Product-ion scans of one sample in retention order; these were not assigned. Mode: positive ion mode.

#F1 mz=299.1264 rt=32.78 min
187.002	100
130.939	34
243.064	14
153.014	9
57.071	5

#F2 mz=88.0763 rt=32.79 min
88.077	100
70.066	23
72.082	20
72.045	8

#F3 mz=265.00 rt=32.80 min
241.988	100
223.977	47
256.004	36

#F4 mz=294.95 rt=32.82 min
294.952	100
184.020	43
240.083	19
157.049	17
269.036	8
250.990	8
158.894	5
132.926	5
133.970	5
115.845	4

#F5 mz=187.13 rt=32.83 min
187.127	100
88.022	77
163.019	45
181.029	44
83.086	9
182.033	9
164.022	9
128.954	5
104.993	4

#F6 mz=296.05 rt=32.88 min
184.020	100
240.082	53
250.988	41
269.036	28
88.077	23
168.042	5
134.831	5
220.109	4
206.070	4

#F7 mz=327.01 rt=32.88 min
98.985	100
174.993	50
251.001	25

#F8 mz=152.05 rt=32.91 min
152.048	100
59.074	17
58.066	13
59.050	2
62.983	2
89.061	2

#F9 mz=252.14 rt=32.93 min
241.988	100
223.977	41
104.108	17
242.990	10
98.985	7
224.980	5

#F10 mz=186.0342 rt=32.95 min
163.019	100
181.029	95
88.022	16
186.034	5
139.019	5

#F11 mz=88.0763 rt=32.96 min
88.077	100
70.066	23
72.082	19
72.045	8

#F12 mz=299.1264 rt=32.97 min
187.002	100
130.939	42
243.064	19
153.014	6
57.071	5

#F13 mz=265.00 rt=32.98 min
241.988	100
223.978	53
256.004	35

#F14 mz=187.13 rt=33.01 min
187.127	100
88.022	74
181.029	50
163.019	45
182.033	10
164.022	8
83.087	8
104.993	6
128.954	4

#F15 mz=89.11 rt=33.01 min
72.082	100
72.045	35
70.066	24

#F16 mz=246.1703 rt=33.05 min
229.144	100
83.087	64
211.134	60
129.055	58
147.066	51
111.045	28
55.055	9
141.091	9
128.954	8
71.050	8

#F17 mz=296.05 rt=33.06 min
184.020	100
240.083	61
250.989	45
269.036	30
88.077	17
117.965	4
122.009	4

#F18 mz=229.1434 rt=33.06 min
83.086	100
111.045	59
129.056	58
55.055	47
147.066	45
101.061	44
128.954	23
211.133	12
88.077	11
101.097	8

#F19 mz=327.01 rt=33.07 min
98.985	100
174.993	61
251.001	23

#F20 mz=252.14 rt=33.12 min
241.988	100
223.978	42
104.108	17
242.991	11
224.980	5
98.985	5

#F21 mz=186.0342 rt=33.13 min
163.019	100
181.029	93
88.022	18
186.034	5

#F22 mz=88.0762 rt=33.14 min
88.077	100
70.066	23
72.082	20
72.045	9

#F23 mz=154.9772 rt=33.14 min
149.972	100
131.962	69
154.978	10
69.962	5
59.074	5
109.102	5

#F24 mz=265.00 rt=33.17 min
241.988	100
223.978	46
256.004	38

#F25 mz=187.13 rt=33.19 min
187.127	100
88.022	80
163.019	52
181.029	47
83.087	11
182.033	11
164.022	8
142.069	7
104.993	5

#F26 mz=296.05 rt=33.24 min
184.020	100
240.083	63
250.989	40
269.035	22
88.077	8
278.917	6
261.318	5
234.918	5
156.138	4
233.941	4

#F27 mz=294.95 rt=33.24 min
294.953	100
184.020	27
240.083	26
250.989	18
269.033	10
225.044	6
159.146	5
50.007	4
50.057	4

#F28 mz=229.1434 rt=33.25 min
83.087	100
129.055	69
111.045	47
55.055	41
147.066	39
101.060	28
211.134	22
128.954	17
141.092	6
71.050	6

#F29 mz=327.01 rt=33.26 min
98.985	100
174.993	55
251.001	21

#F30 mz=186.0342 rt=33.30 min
181.029	100
163.019	99
88.022	17
139.019	4

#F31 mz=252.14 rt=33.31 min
241.988	100
223.978	43
104.108	16
98.985	9
242.990	8

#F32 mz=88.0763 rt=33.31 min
88.077	100
70.066	25
72.082	18
72.045	8

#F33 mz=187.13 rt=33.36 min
187.127	100
88.022	79
163.019	54
181.029	51
83.087	12
182.032	9
164.022	8
142.069	5
139.019	5

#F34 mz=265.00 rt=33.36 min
241.988	100
223.978	46
256.004	36

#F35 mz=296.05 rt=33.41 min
184.020	100
240.083	68
250.989	44
269.037	19
88.077	17
234.918	5
188.126	5
82.950	5

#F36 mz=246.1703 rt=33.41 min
229.144	100
83.086	60
211.133	58
147.065	52
129.055	38
111.045	25
141.092	10
55.055	9
230.148	8
239.840	7

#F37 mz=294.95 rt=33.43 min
294.953	100
184.020	32
240.083	23
250.988	13
157.050	12
225.044	11
269.035	9
95.956	6
118.074	5
69.953	5

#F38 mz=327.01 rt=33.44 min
98.985	100
174.993	47
251.001	21

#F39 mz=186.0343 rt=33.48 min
181.029	100
163.019	99
88.022	16
186.035	4

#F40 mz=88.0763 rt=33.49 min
88.077	100
70.066	24
72.082	19
72.045	8

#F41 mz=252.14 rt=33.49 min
241.988	100
223.978	45
104.108	18
242.991	9
98.985	8

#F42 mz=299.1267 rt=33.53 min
187.002	100
130.939	42
243.065	13
153.014	10
57.071	5

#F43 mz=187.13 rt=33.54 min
187.127	100
88.022	65
163.019	50
181.029	47
182.033	9
83.086	9
164.022	7
104.993	4

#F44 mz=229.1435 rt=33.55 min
83.086	100
129.055	64
111.045	47
55.055	41
147.066	35
101.061	26
211.134	23
128.954	15
71.050	10
101.097	7

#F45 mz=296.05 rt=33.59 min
184.020	100
240.083	65
250.989	53
88.077	20
269.035	19
278.918	6
225.043	5

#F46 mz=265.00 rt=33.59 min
241.988	100
223.978	47
256.005	35

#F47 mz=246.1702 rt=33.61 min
229.144	100
211.134	68
129.055	62
83.087	59
147.066	52
111.045	29
101.061	12
101.097	12
71.050	10
55.055	10

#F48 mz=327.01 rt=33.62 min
98.985	100
174.993	53
251.001	22

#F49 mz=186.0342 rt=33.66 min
181.029	100
163.019	95
88.022	15
121.008	4
139.018	4

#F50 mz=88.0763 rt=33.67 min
88.077	100
70.066	23
72.082	17
72.045	8

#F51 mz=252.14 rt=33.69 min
241.988	100
223.978	44
104.108	17
98.985	10
242.991	10

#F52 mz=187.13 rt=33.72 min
187.127	100
88.023	70
181.030	43
163.019	42
164.022	9
182.033	8
83.087	6
104.993	6
128.954	4

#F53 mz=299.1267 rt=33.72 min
187.002	100
130.939	41
243.064	16
153.014	9
57.071	5

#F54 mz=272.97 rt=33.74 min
272.970	100
130.835	8
82.889	7

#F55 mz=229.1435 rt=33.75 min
83.087	100
129.055	59
111.045	45
147.066	42
101.061	32
55.055	30
211.134	8
71.050	7
229.142	7
101.097	6

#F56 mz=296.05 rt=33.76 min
184.020	100
240.083	45
250.988	42
269.035	20
88.077	17
241.988	7
128.954	5
269.063	5
225.176	4

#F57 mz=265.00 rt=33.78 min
241.988	100
223.978	51
256.005	41
254.900	4

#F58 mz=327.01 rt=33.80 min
98.985	100
174.993	53
251.001	23
327.009	5

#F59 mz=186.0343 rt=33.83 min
163.019	100
181.029	100
88.023	18
186.035	5
139.019	5

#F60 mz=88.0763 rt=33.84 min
88.077	100
70.066	24
72.082	18
72.045	8

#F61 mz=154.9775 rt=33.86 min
149.973	100
131.962	67
154.978	8
69.962	7
59.074	5

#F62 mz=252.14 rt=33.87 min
241.988	100
223.978	43
104.108	21
242.991	10
98.985	9

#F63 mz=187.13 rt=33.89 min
187.127	100
88.022	77
163.019	46
181.029	45
83.087	10
164.022	9
182.033	8
142.069	4

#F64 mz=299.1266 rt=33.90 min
187.002	100
130.939	38
243.065	20
153.014	9

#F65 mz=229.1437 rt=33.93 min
83.087	100
129.055	57
111.045	48
101.060	44
55.055	42
147.066	41
128.954	21
211.134	17
88.077	8
71.050	6

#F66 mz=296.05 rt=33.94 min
184.020	100
240.082	57
250.989	42
269.035	17
88.077	10

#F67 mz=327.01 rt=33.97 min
98.985	100
174.993	53
251.001	21

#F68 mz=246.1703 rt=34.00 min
229.145	100
211.133	55
83.087	50
129.056	43
147.066	32
111.045	28
71.050	9
128.954	9
101.060	7
55.055	6

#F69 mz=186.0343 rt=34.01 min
181.029	100
163.019	99
88.023	20
186.035	5

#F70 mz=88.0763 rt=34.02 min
88.077	100
70.066	23
72.082	16
72.045	8

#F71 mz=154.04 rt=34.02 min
149.973	100
131.962	72
58.066	7
59.074	7
69.962	5

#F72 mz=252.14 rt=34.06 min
241.988	100
223.978	45
104.108	17
242.991	9
98.985	9
59.050	4

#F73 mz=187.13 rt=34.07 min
187.127	100
88.023	74
163.019	49
181.029	43
83.087	11
164.021	8
182.033	7
142.069	5

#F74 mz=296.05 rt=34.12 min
184.020	100
240.082	45
250.988	25
269.037	20
225.045	9
128.954	7
278.917	5
88.077	5

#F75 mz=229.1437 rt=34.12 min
83.086	100
129.055	78
111.045	49
147.066	37
101.061	32
55.055	30
211.134	20
128.954	9
141.091	7
71.050	7

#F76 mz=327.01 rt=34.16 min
98.985	100
174.993	53
251.001	24

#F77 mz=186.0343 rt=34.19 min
181.029	100
163.019	99
88.022	17

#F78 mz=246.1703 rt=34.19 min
229.145	100
211.133	57
129.055	53
147.066	50
83.087	42
111.045	24
55.055	10
163.020	8
203.162	6
141.092	6

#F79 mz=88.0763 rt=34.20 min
88.077	100
70.066	22
72.082	18
72.045	7

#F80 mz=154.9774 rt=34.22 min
149.973	100
131.962	65
69.962	6
154.978	6
59.074	4

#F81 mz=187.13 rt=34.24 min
187.127	100
88.023	72
163.019	45
181.029	44
83.087	9
182.033	8
164.022	7
104.993	4

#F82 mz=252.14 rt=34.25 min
241.988	100
223.978	48
104.108	18
242.991	9
98.985	8
224.980	4

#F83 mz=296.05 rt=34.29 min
184.020	100
240.083	60
250.989	37
269.036	19
88.077	10
223.975	7
278.918	6
216.138	6
253.260	5
103.924	5

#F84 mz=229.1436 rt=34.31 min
83.087	100
129.055	73
111.045	55
147.066	43
55.055	34
101.061	30
211.133	10
141.091	9
128.954	8
71.050	5

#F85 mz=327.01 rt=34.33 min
98.985	100
174.993	58
251.001	25

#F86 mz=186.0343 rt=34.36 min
163.019	100
181.029	91
88.023	19
139.019	4

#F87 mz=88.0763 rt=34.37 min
88.077	100
70.066	23
72.082	16
72.045	8

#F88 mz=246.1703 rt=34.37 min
229.145	100
211.134	57
83.086	51
129.055	37
147.066	33
111.045	25
55.055	11
141.092	8
212.866	7
101.096	6

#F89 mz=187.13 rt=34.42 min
187.127	100
88.022	70
163.019	42
181.029	40
83.086	10
182.033	7
128.954	5
164.022	5

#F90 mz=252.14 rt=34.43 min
241.988	100
223.977	45
104.108	18
242.991	9
98.985	9
132.102	4

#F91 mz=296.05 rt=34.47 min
184.020	100
240.082	53
250.988	38
88.077	18
269.035	9
241.987	5
225.044	5
278.915	5
216.251	4
201.251	4

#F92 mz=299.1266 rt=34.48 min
187.002	100
130.939	40
243.065	18
153.014	11

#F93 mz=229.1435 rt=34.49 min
83.086	100
129.055	66
111.045	45
147.066	44
55.055	33
101.061	28
211.134	20
141.091	9
71.050	8
128.954	6

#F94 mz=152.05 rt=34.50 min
152.048	100
59.074	16
58.066	12
89.061	2
62.983	1

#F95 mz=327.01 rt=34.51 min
98.985	100
174.993	52
251.001	23

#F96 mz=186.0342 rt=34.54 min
163.019	100
181.029	93
88.022	18
139.019	5

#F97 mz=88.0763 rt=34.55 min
88.077	100
70.066	24
72.082	19
72.045	8

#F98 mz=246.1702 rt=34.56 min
229.144	100
211.133	58
147.065	51
129.055	49
83.086	47
111.045	28
55.055	8
141.091	8
201.830	6
107.844	5

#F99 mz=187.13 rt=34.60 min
187.127	100
88.022	76
163.019	44
181.029	39
164.022	11
83.086	10
182.033	8
128.954	5
142.069	4

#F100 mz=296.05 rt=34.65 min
184.020	100
240.083	60
250.989	31
269.035	24
88.076	19
225.044	11
278.916	8
117.910	4

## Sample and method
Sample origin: Avena barbata
Instrument: Q Exactive
Preparation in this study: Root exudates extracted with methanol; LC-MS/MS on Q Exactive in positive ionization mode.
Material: root exudate
Time: 9 weeks
Extract: methanol
Method: positive mode, MS/MS, Q Exactive
Setting: hydroponic culture
Project: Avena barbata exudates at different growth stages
